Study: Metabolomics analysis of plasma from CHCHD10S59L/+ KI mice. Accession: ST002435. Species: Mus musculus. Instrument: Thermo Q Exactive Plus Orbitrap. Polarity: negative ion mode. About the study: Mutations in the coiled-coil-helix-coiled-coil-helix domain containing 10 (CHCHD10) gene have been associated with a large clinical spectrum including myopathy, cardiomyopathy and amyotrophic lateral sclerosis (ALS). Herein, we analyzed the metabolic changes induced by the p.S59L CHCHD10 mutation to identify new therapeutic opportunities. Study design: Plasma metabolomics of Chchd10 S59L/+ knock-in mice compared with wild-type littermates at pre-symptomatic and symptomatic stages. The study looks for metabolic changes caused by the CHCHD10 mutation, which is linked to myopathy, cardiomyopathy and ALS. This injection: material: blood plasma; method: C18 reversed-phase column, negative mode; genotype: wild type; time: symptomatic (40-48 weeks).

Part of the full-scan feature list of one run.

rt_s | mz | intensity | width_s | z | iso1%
364 | 119.034 | 3.7e5 | 3 | - | -
365 | 118.926 | 2.6e5 | 2 | - | -
366 | 118.926 | 2.6e5 | 1 | - | -
367 | 117.918 | 2.1e5 | 7 | - | -
367 | 382.101 | 1.3e5 | 3 | - | -
369 | 119.034 | 3.6e5 | 5 | - | -
371 | 208.061 | 5.9e5 | 3 | 1 | 10
371 | 118.926 | 3.0e5 | 6 | - | -
371 | 119.034 | 3.8e5 | 11 | - | -
372 | 117.918 | 2.3e5 | 7 | - | -
372 | 270.121 | 1.6e5 | 4 | - | -
374 | 157.050 | 1.4e5 | 9 | - | -
374 | 168.066 | 1.3e5 | 4 | - | -
375 | 118.926 | 2.7e5 | 2 | - | -
375 | 131.070 | 1.8e5 | 5 | - | -
376 | 259.130 | 2.4e5 | 3 | 1 | 13
376 | 146.053 | 4.1e5 | 58 | - | -
377 | 202.108 | 3.8e5 | 3 | 1 | 10
377 | 235.020 | 1.3e5 | 35 | - | -
378 | 118.926 | 2.7e5 | 3 | - | -
378 | 101.060 | 4.6e5 | 51 | - | -
378 | 229.003 | 1.7e5 | 37 | - | -
378 | 289.974 | 3.1e5 | 55 | - | -
378 | 83.049 | 1.5e5 | 39 | - | -
381 | 118.926 | 2.9e5 | 2 | - | -
382 | 180.861 | 1.6e5 | 219 | - | -
382 | 114.933 | 5.2e5 | 238 | - | -
383 | 132.867 | 2.8e5 | 66 | - | -
383 | 119.034 | 4.0e5 | 4 | 1 | 6
383 | 61.987 | 3.4e5 | 45 | - | -
384 | 144.045 | 2.6e5 | 5 | - | -
386 | 169.014 | 3.9e5 | 4 | 1 | 9
387 | 185.045 | 1.8e5 | 3 | - | -
387 | 118.926 | 2.9e5 | 5 | - | -
387 | 190.054 | 1.9e5 | 4 | - | -
390 | 259.130 | 7.8e5 | 4 | 1 | 12
390 | 219.087 | 6.6e5 | 25 | 1 | 10
391 | 146.053 | 2.1e5 | 28 | - | -
391 | 222.077 | 1.9e5 | 3 | 1 | 12
391 | 119.034 | 3.8e5 | 10 | - | -
391 | 118.926 | 2.9e5 | 4 | - | -
394 | 118.926 | 2.7e5 | 2 | - | -
395 | 158.081 | 5.8e5 | 4 | 1 | 9
396 | 144.029 | 1.6e5 | 4 | - | -
397 | 311.090 | 1.3e5 | 3 | - | -
397 | 174.022 | 4.8e5 | 6 | 1 | 7
397 | 119.034 | 3.5e5 | 2 | - | -
397 | 398.159 | 1.6e5 | 3 | 1 | 23
398 | 118.926 | 2.9e5 | 3 | - | -
398 | 136.871 | 3.3e5 | 81 | - | -
399 | 273.066 | 1.3e5 | 15 | - | -
399 | 187.873 | 1.4e5 | 138 | - | -
399 | 365.885 | 1.3e5 | 262 | - | -
401 | 118.926 | 2.7e5 | 4 | - | -
402 | 215.868 | 7.4e5 | 284 | - | -
402 | 162.019 | 1.4e5 | 4 | - | -
403 | 139.039 | 2.9e5 | 23 | - | -
404 | 202.108 | 5.6e5 | 5 | 1 | 9
404 | 171.066 | 1.5e5 | 35 | - | -
404 | 119.034 | 3.6e5 | 8 | - | -
404 | 117.018 | 2.2e5 | 57 | - | -
405 | 118.926 | 2.9e5 | 5 | - | -
406 | 289.051 | 1.9e5 | 4 | - | -
406 | 250.034 | 8.1e5 | 3 | 1 | 11
406 | 119.034 | 3.8e5 | 7 | - | -
406 | 321.149 | 3.2e5 | 3 | - | -
406 | 122.024 | 2.6e5 | 5 | - | -
406 | 281.972 | 1.4e5 | 3 | - | -
406 | 352.917 | 1.3e5 | 2 | - | -
406 | 123.031 | 5.4e5 | 3 | 1 | 7
406 | 372.974 | 2.0e5 | 3 | 1 | 21
406 | 272.016 | 1.9e5 | 3 | - | -
407 | 206.043 | 2.1e5 | 3 | - | -
407 | 314.209 | 2.0e5 | 3 | - | -
407 | 312.004 | 1.7e5 | 3 | - | -
410 | 117.918 | 2.5e5 | 36 | - | -
410 | 83.049 | 1.4e5 | 5 | - | -
411 | 163.897 | 1.3e5 | 166 | - | -
411 | 127.039 | 5.3e5 | 4 | 1 | 7
411 | 371.099 | 1.3e5 | 3 | 1 | 20
412 | 199.061 | 1.2e5 | 6 | - | -
412 | 190.928 | 2.4e5 | 370 | - | -
413 | 216.981 | 1.8e5 | 8 | - | -
414 | 118.926 | 2.7e5 | 1 | - | -
414 | 244.119 | 4.8e5 | 5 | 1 | 14
414 | 226.108 | 1.4e5 | 5 | - | -
415 | 279.102 | 2.0e5 | 4 | 1 | 11
415 | 189.076 | 1.8e5 | 45 | - | -
415 | 119.034 | 4.0e5 | 6 | - | -
416 | 118.926 | 2.7e5 | 2 | - | -
417 | 293.115 | 4.0e5 | 4 | 1 | 14
417 | 117.918 | 2.6e5 | 24 | - | -
417 | 132.867 | 3.4e5 | 35 | - | -
417 | 251.114 | 2.8e5 | 8 | - | -
418 | 118.926 | 2.9e5 | 4 | - | -
419 | 119.034 | 3.4e5 | 2 | - | -
419 | 143.070 | 1.3e5 | 4 | - | -
421 | 118.926 | 2.7e5 | 1 | - | -
421 | 119.034 | 3.8e5 | 5 | - | -
421 | 158.081 | 1.6e5 | 4 | - | -
